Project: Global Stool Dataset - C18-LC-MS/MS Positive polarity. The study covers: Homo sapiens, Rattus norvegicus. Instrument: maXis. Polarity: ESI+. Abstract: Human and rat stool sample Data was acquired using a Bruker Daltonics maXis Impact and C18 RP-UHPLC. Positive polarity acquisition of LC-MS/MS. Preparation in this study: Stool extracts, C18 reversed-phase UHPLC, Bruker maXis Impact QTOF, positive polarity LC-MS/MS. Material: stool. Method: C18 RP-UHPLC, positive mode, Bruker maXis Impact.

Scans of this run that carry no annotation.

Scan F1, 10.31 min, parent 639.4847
133.0840[50]|141.0749[48]|169.9981[40]|202.0399[38]|
212.0641[44]|256.8832[43]|313.2100[41]|313.2656[49]|
319.1842[41]|321.2069[185]|323.2538[107]|331.1519[39]|
335.1755[49]|337.2684[125]|338.1460[43]|338.2038[52]|
339.2193[999]|340.2253[202]|341.1739[56]|341.2086[115]|
342.2063[49]|343.2219[83]|355.2155[82]|357.2312[785]|
357.2949[40]|358.2348[229]|358.3193[58]|359.2354[41]|
373.2287[41]|375.1380[45]|375.2391[262]|376.2421[44]|
377.2430[60]|573.0393[40]|621.3174[44]|639.4910[223]

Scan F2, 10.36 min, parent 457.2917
118.9993[51]|126.0659[44]|137.0978[68]|138.1019[76]|
147.1137[48]|151.0991[42]|153.0724[53]|154.9991[42]|
158.9603[59]|163.1503[53]|165.0908[999]|173.1339[51]|
179.1421[44]|183.1119[60]|203.1235[42]|227.1286[45]|
238.8882[47]|255.1150[42]|285.2202[43]|305.1742[48]|
321.2087[92]|322.2171[43]|337.1837[44]|339.2191[86]|
345.2395[85]|346.2557[55]|357.1833[43]|357.2251[62]|
358.2327[86]|373.1991[44]|375.2409[77]|391.2214[44]|
397.1925[45]|399.7001[64]|439.2814[77]|457.2913[620]

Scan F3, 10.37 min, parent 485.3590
93.0678[80]|102.0668[109]|120.0806[87]|123.1173[78]|
124.0808[85]|126.1530[113]|129.0901[70]|131.0874[74]|
133.1031[92]|134.1002[74]|141.9949[75]|151.1162[85]|
152.0780[78]|162.0902[81]|167.1207[88]|171.1158[78]|
173.1302[87]|184.1220[83]|187.0628[74]|193.0446[98]|
208.0939[81]|210.0975[83]|216.1477[83]|219.0181[75]|
220.0106[73]|225.1587[71]|249.1498[89]|307.2418[87]|
321.2780[76]|335.1938[97]|335.2265[118]|346.6664[73]|
351.2522[74]|417.3159[92]|437.1922[90]|485.3579[999]

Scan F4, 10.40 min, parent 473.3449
77.9795[70]|121.0987[63]|122.0719[58]|129.1104[53]|
131.0878[61]|137.1319[59]|140.0696[56]|145.0979[55]|
148.1160[60]|165.0883[95]|166.1098[56]|177.1285[56]|
183.0716[59]|183.1182[67]|189.1623[56]|190.1721[57]|
201.1622[98]|208.1860[56]|212.0833[83]|215.1793[63]|
229.1883[61]|231.1767[63]|240.0618[53]|246.9553[57]|
256.1034[60]|284.9987[58]|297.0769[66]|303.2723[54]|
319.1879[82]|323.2611[61]|357.7229[66]|394.1323[54]|
428.3620[60]|429.1994[56]|430.1595[53]|473.3449[999]

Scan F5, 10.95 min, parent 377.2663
95.0844[125]|97.9688[97]|110.9734[107]|113.0836[116]|
131.9309[101]|136.0702[101]|147.1138[97]|149.0440[127]|
149.9365[101]|157.0675[123]|160.9929[109]|163.1530[109]|
165.0918[120]|166.0714[109]|169.1104[116]|175.1447[110]|
191.0202[105]|194.1288[103]|210.1409[112]|212.1222[110]|
227.0568[101]|230.1282[103]|235.0786[99]|236.2382[103]|
237.1147[96]|257.1064[101]|282.0735[136]|294.1175[97]|
319.1898[155]|320.2151[110]|321.1122[114]|331.2136[112]|
335.2158[112]|343.2200[110]|374.7599[103]|377.2639[999]

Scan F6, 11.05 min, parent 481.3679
94.9353[176]|100.1211[178]|105.0737[143]|114.9833[172]|
117.0343[125]|130.0790[128]|155.9907[128]|161.1317[121]|
162.0514[123]|165.0868[121]|167.1080[139]|169.1208[132]|
175.1501[132]|179.0970[123]|184.9809[128]|191.9912[161]|
219.1448[187]|237.0302[132]|237.1098[143]|247.0960[174]|
259.0001[132]|259.1661[121]|327.2285[251]|328.2324[191]|
337.2157[152]|344.2321[172]|357.2759[141]|363.2937[169]|
368.2433[147]|401.1881[132]|421.2725[150]|459.1655[152]|
478.3629[130]|479.2994[409]|479.3406[178]|481.3619[999]

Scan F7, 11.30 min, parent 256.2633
88.0779[103]|97.0659[80]|102.0920[107]|103.0520[93]|
111.0802[87]|116.1050[80]|116.9763[72]|117.9586[88]|
130.1198[72]|135.0265[77]|135.1143[98]|141.0798[117]|
143.0795[91]|149.1290[90]|152.0577[136]|152.1689[75]|
158.1555[128]|159.1194[75]|163.0347[87]|163.1413[103]|
165.0688[75]|167.0840[165]|168.0884[66]|170.0760[93]|
170.9091[69]|172.1645[117]|174.9896[104]|184.0709[101]|
185.0132[80]|185.1106[71]|190.1640[72]|223.1055[109]|
224.0864[75]|239.2171[90]|245.1750[101]|256.2622[999]

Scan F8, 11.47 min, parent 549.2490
95.0148[128]|123.1169[114]|142.9392[112]|144.0631[145]|
154.1515[110]|159.0642[118]|173.1302[112]|176.9989[124]|
188.0289[110]|189.1238[118]|199.0562[120]|277.1477[126]|
288.1315[110]|295.0966[116]|299.1307[112]|303.1928[126]|
303.2412[122]|309.9305[112]|311.1900[236]|319.0886[116]|
327.2234[146]|328.2286[145]|331.2244[136]|349.2360[112]|
356.1944[118]|375.1952[120]|407.1661[114]|415.1747[110]|
423.1960[140]|424.2639[110]|488.2234[114]|520.2347[140]|
520.6639[126]|521.2559[240]|547.3768[114]|549.2504[999]

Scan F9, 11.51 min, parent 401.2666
98.9174[72]|114.0622[73]|125.0192[122]|125.0947[66]|
128.0623[67]|131.9742[69]|132.0564[66]|141.0632[79]|
142.9986[67]|144.0750[67]|153.0011[68]|164.9845[70]|
166.9999[76]|173.0066[76]|177.1682[84]|178.0529[72]|
179.0915[67]|187.9418[88]|189.1620[66]|203.0130[79]|
209.1536[66]|214.0168[64]|224.1696[62]|234.1925[73]|
238.8390[67]|242.0167[69]|247.0552[67]|271.9358[65]|
272.2420[83]|293.1398[69]|299.0777[68]|339.0036[77]|
341.2411[72]|373.9597[143]|380.0811[69]|401.2643[999]

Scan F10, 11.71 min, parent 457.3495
140.0641[85]|140.9895[122]|152.0561[90]|153.0357[85]|
164.1635[93]|168.0111[103]|176.9964[88]|188.0293[108]|
190.0626[108]|194.9836[85]|202.7725[121]|203.1010[109]|
221.1294[119]|257.0874[103]|258.2808[105]|271.2234[97]|
276.1625[88]|283.2767[125]|313.1556[88]|317.1990[93]|
321.8396[88]|325.2111[95]|328.1748[93]|335.1714[92]|
336.1956[90]|343.1852[90]|345.1898[92]|353.1998[90]|
355.1855[129]|367.2750[95]|368.1746[108]|396.9235[87]|
403.3169[87]|407.2144[103]|429.2038[87]|457.3491[999]

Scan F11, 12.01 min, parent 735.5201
131.0646[124]|175.0920[97]|177.1232[94]|180.1006[104]|
206.1089[92]|214.0457[101]|220.9403[97]|221.1413[101]|
243.8352[106]|244.1643[101]|287.1739[109]|301.2472[120]|
313.2760[134]|316.8837[102]|337.1618[101]|339.0917[97]|
342.2652[108]|357.2086[95]|369.1107[106]|381.1902[97]|
395.3169[92]|403.2831[222]|403.3405[95]|404.0834[101]|
407.0500[94]|407.2542[94]|419.2957[92]|444.2527[95]|
501.0629[111]|503.0760[102]|563.1141[99]|637.2084[95]|
637.3188[132]|644.4744[92]|689.3167[102]|735.5192[999]

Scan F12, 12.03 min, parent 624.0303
289.9439[20]|331.9521[31]|393.9705[38]|413.9758[25]|
415.9731[36]|455.9837[42]|475.9907[27]|477.9894[52]|
540.0052[106]|541.0092[21]|558.0168[57]|622.0298[999]|
624.0326[42]

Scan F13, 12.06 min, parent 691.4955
124.0787[114]|133.0887[77]|140.0651[95]|175.1290[74]|
187.1472[80]|188.9052[118]|211.0409[80]|228.0944[84]|
243.1345[81]|262.1799[77]|279.9411[74]|280.2272[89]|
283.9295[75]|308.1067[77]|311.2513[78]|327.8364[92]|
334.2413[86]|336.9760[98]|345.2396[83]|357.1990[95]|
364.2946[98]|398.3111[74]|407.2625[92]|487.8918[78]|
519.3089[78]|525.0867[126]|537.0375[84]|569.1400[81]|
609.3317[80]|617.4101[81]|630.8925[108]|636.9280[74]|
679.8363[77]|689.5089[80]|689.6827[75]|691.4974[999]

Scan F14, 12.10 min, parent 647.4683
96.0775[65]|203.1746[63]|212.0411[77]|238.0656[84]|
247.0494[62]|247.2366[60]|266.0368[72]|266.9454[61]|
303.1063[71]|312.1395[60]|314.2004[74]|328.2287[83]|
331.2173[77]|344.2061[59]|345.2395[62]|349.1618[63]|
355.2498[68]|363.2405[73]|371.2090[83]|400.4319[62]|
405.0151[61]|433.2654[63]|436.7478[67]|439.1897[102]|
440.1817[60]|453.2047[95]|468.0159[59]|499.2939[68]|
501.4681[72]|503.3309[62]|527.6951[83]|537.1475[63]|
581.2244[70]|605.0849[70]|610.8928[71]|647.4706[999]

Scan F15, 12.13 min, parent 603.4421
107.9662[72]|140.0678[177]|173.1407[87]|215.1437[68]|
217.0107[71]|222.0083[62]|257.8273[62]|259.1055[74]|
270.8829[62]|273.1844[62]|289.8988[65]|293.0583[61]|
301.1381[115]|307.2384[83]|322.2672[77]|326.2295[88]|
327.2228[96]|332.1802[66]|334.1576[69]|337.1948[63]|
343.2701[61]|354.9501[65]|355.8832[83]|375.1910[69]|
381.2990[77]|427.3443[63]|466.0999[65]|479.1500[80]|
481.1100[67]|522.2844[68]|540.3636[87]|546.1734[69]|
567.9833[68]|586.2237[72]|587.4661[63]|603.4438[999]

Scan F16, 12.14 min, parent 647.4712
133.0818[137]|152.0414[95]|155.0116[87]|165.1122[101]|
217.1074[90]|223.0224[83]|229.0710[85]|239.9186[80]|
243.1220[85]|270.1604[95]|288.1619[98]|296.0056[106]|
296.1219[80]|300.2201[103]|310.1336[92]|313.2146[80]|
315.1877[87]|321.2351[85]|325.1139[96]|327.2355[78]|
331.1340[85]|335.1284[93]|343.2269[188]|359.1229[88]|
391.2805[85]|401.1839[80]|423.2328[80]|451.0449[103]|
488.1155[87]|506.1885[87]|535.9323[90]|561.1116[90]|
568.0781[95]|611.4235[88]|613.4108[110]|647.4724[999]

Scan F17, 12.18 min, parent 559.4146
99.0460[87]|163.9064[87]|174.0941[82]|187.0276[87]|
229.1223[95]|233.0048[92]|241.1919[89]|246.1221[94]|
254.2112[108]|258.1754[79]|263.2915[95]|266.1699[90]|
269.1976[82]|285.2473[106]|287.1573[94]|290.8643[97]|
293.2115[81]|294.2267[86]|299.1948[101]|306.1559[114]|
316.9973[84]|320.0197[87]|337.9765[87]|354.9353[81]|
373.2340[138]|381.2332[92]|396.8364[79]|417.2188[100]|
423.2126[101]|436.0877[79]|472.8879[100]|489.0296[82]|
495.3842[94]|496.2119[94]|503.8436[87]|559.4151[999]

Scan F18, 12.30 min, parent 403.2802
104.9577[63]|108.9725[65]|109.0626[52]|114.0580[63]|
124.0720[57]|125.1304[59]|134.0766[62]|137.0595[999]|
151.0724[144]|151.0968[67]|162.0944[53]|163.0761[126]|
166.0894[59]|176.0614[70]|177.0892[237]|182.7841[52]|
191.1060[150]|192.1124[55]|193.1276[60]|196.0724[53]|
213.0903[84]|224.0953[52]|239.0749[60]|245.0972[55]|
257.0842[54]|275.1461[53]|276.0304[54]|290.1359[58]|
299.7520[61]|306.1559[52]|325.1462[55]|331.2101[54]|
349.2919[72]|371.2014[55]|387.1709[52]|401.3020[95]

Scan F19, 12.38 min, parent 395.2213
116.9750[172]|131.0005[221]|139.0065[158]|140.0007[163]|
140.9937[168]|143.0013[220]|145.0159[268]|155.0357[253]|
156.9790[214]|158.9955[554]|160.9899[246]|167.0099[166]|
167.0354[290]|170.9942[538]|173.0107[497]|174.9907[999]|
176.9844[216]|181.0497[190]|182.0535[164]|184.9855[449]|
185.0102[400]|187.0229[240]|189.0047[567]|191.0021[249]|
199.0033[314]|199.0264[316]|205.0169[228]|209.0818[166]|
223.0978[162]|309.1475[166]|313.1674[222]|315.1615[313]|
331.1739[307]|333.1721[163]|347.1852[184]|349.1888[164]

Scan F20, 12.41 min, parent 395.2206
116.9708[249]|116.9845[252]|132.9944[294]|139.9997[259]|
142.9991[324]|153.0177[212]|156.9786[310]|157.0149[349]|
158.9944[652]|160.9894[384]|167.0370[541]|170.9944[736]|
172.9876[420]|173.0098[595]|174.9907[700]|175.9957[244]|
176.9849[245]|177.0049[368]|181.0498[320]|183.0490[221]|
184.9851[479]|185.0093[463]|186.9809[239]|187.0031[345]|
189.0059[999]|191.0017[389]|198.9987[489]|199.0287[418]|
205.0149[224]|207.0712[293]|209.0823[318]|313.1679[532]|
315.1604[281]|329.1799[263]|331.1753[485]|333.1756[219]

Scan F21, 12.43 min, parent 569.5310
109.0365[110]|113.0770[152]|117.0742[122]|118.0902[123]|
133.0816[164]|135.1164[127]|146.0956[112]|153.1658[123]|
155.0708[127]|163.0268[120]|181.9490[122]|184.8840[120]|
187.8764[129]|194.1258[110]|210.1780[106]|213.0986[106]|
227.2183[106]|242.0745[112]|299.1324[120]|299.2415[125]|
301.1409[135]|314.2106[104]|315.1960[112]|317.1631[154]|
317.2091[135]|317.2463[154]|327.2001[127]|331.2118[102]|
335.1898[120]|426.3376[125]|428.3388[166]|444.3655[137]|
551.5240[249]|553.4716[125]|563.8970[106]|569.5292[999]

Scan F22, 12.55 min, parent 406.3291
113.0540[57]|128.9863[72]|140.9641[51]|143.0819[63]|
172.0310[71]|174.9923[65]|183.0610[51]|184.0736[52]|
186.0882[51]|186.1425[56]|196.1003[61]|209.0589[52]|
209.1020[54]|225.2216[53]|237.0608[54]|250.1790[58]|
253.9134[54]|274.1184[69]|281.1097[67]|284.9016[58]|
327.1437[52]|327.1817[59]|327.2572[58]|339.2211[58]|
348.2488[59]|349.0134[53]|353.2559[53]|360.3216[999]|
361.3280[332]|362.3297[58]|363.3402[53]|365.2133[54]|
365.3576[59]|367.1760[52]|389.3564[73]|406.3262[593]

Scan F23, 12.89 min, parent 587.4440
117.0687[94]|134.0719[83]|149.0926[122]|156.8807[88]|
166.1278[99]|175.0816[109]|187.0384[93]|189.0133[86]|
209.0818[130]|242.8431[91]|251.0958[81]|260.1304[96]|
261.8935[84]|283.1428[86]|293.1604[135]|299.1397[224]|
300.1433[96]|310.9042[104]|345.1435[96]|351.2114[104]|
363.2632[112]|365.2245[99]|378.1345[110]|387.2412[99]|
392.3705[84]|403.2449[80]|405.2312[94]|406.3323[84]|
408.7560[83]|433.1826[96]|441.3710[102]|449.2147[97]|
470.2589[80]|585.3482[96]|585.4511[80]|587.4459[999]

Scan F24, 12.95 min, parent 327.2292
68.0820[87]|70.0926[73]|98.9590[58]|107.0861[71]|
108.0447[80]|115.9637[63]|118.9711[64]|138.0903[56]|
141.0656[56]|144.0894[67]|147.0415[64]|161.1373[60]|
165.1156[55]|166.8819[72]|171.0885[56]|192.8750[55]|
196.8664[55]|198.7759[59]|205.1571[63]|210.8821[64]|
215.8786[58]|220.8662[107]|221.1237[65]|229.8961[55]|
230.8595[67]|231.1123[62]|231.8714[56]|234.8959[94]|
238.8762[86]|240.8864[58]|261.8954[86]|265.2488[60]|
271.9112[57]|307.1932[56]|325.2106[92]|327.2296[999]

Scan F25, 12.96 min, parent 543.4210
124.0897[84]|129.0495[107]|162.9103[82]|162.9940[81]|
179.1023[102]|181.0976[101]|201.0947[82]|237.1281[92]|
267.0818[74]|267.1566[71]|268.1321[71]|269.0475[81]|
270.9550[101]|272.9283[79]|273.1519[81]|277.2110[77]|
284.8076[96]|294.9121[97]|297.1833[102]|299.2429[86]|
305.0023[77]|312.9087[87]|313.1686[86]|339.9856[82]|
351.2520[79]|361.1864[109]|374.8024[79]|388.0709[87]|
407.3319[84]|420.9787[82]|440.2083[84]|445.3052[87]|
469.7462[94]|493.0951[82]|541.5103[84]|543.4220[999]

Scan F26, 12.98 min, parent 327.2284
115.9680[87]|117.9629[112]|126.9710[101]|152.9963[84]|
163.8809[128]|168.1579[117]|170.9948[84]|174.8529[78]|
177.1232[81]|179.1741[82]|180.1839[106]|181.1778[103]|
192.8781[127]|202.0202[89]|202.8517[97]|204.8923[76]|
208.0742[100]|209.1278[82]|220.8713[109]|221.0557[78]|
226.8711[106]|230.8731[87]|232.8955[111]|235.8963[97]|
238.8729[85]|239.1372[85]|245.0785[133]|245.8757[111]|
256.8856[97]|267.9173[98]|271.0596[78]|279.9044[82]|
281.1495[89]|283.0458[93]|325.2140[111]|327.2316[999]

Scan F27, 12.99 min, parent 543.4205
123.1173[113]|128.0626[84]|139.0730[80]|150.1013[91]|
159.1269[100]|165.0305[81]|166.0304[120]|181.1029[80]|
184.8916[164]|217.0752[70]|219.0741[78]|232.1469[113]|
233.0985[70]|235.2371[89]|280.0907[84]|283.9294[75]|
287.0158[109]|295.2776[70]|299.8758[83]|309.8886[75]|
309.9586[84]|313.2076[88]|329.2450[83]|341.1704[70]|
349.0467[102]|357.1442[91]|360.3255[72]|375.2527[70]|
376.9797[75]|455.2635[81]|497.2758[86]|534.3878[75]|
535.8127[95]|541.4022[156]|541.5333[73]|543.4202[999]

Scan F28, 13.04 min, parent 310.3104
95.0864[106]|105.0689[113]|116.0666[94]|121.1010[80]|
128.1074[109]|139.0426[127]|140.0006[94]|143.1366[101]|
145.0670[83]|145.0957[123]|147.1187[87]|148.0919[99]|
148.9738[96]|149.1339[120]|168.0910[122]|176.9488[87]|
177.1498[89]|186.9651[125]|189.1731[89]|198.8657[120]|
199.0285[97]|203.0047[83]|210.1640[97]|214.0722[104]|
214.8728[87]|218.1984[85]|233.2295[82]|236.1039[101]|
242.1283[83]|251.0078[89]|256.2595[102]|263.1303[89]|
269.9189[83]|287.3157[87]|308.1696[83]|310.3099[999]

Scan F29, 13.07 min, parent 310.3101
101.0581[95]|102.0898[78]|116.1115[83]|126.0884[112]|
130.1221[120]|135.0982[86]|135.1144[174]|140.8981[125]|
144.1380[162]|144.8636[79]|151.8969[76]|155.0043[113]|
163.1439[91]|165.1583[107]|172.0806[88]|185.0999[93]|
185.1323[105]|188.0212[83]|189.1212[95]|191.0121[107]|
193.0946[81]|195.8360[98]|196.8665[76]|199.1181[85]|
201.8650[85]|215.1526[90]|225.0308[81]|242.8650[81]|
250.0891[122]|254.8677[88]|256.2675[154]|267.1177[79]|
273.8717[98]|274.6980[91]|292.8408[101]|310.3094[999]

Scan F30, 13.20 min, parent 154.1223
91.0556[71]|93.0735[104]|95.0853[144]|96.9365[51]|
108.0446[90]|108.0776[96]|110.0557[87]|110.0705[69]|
154.1205[999]
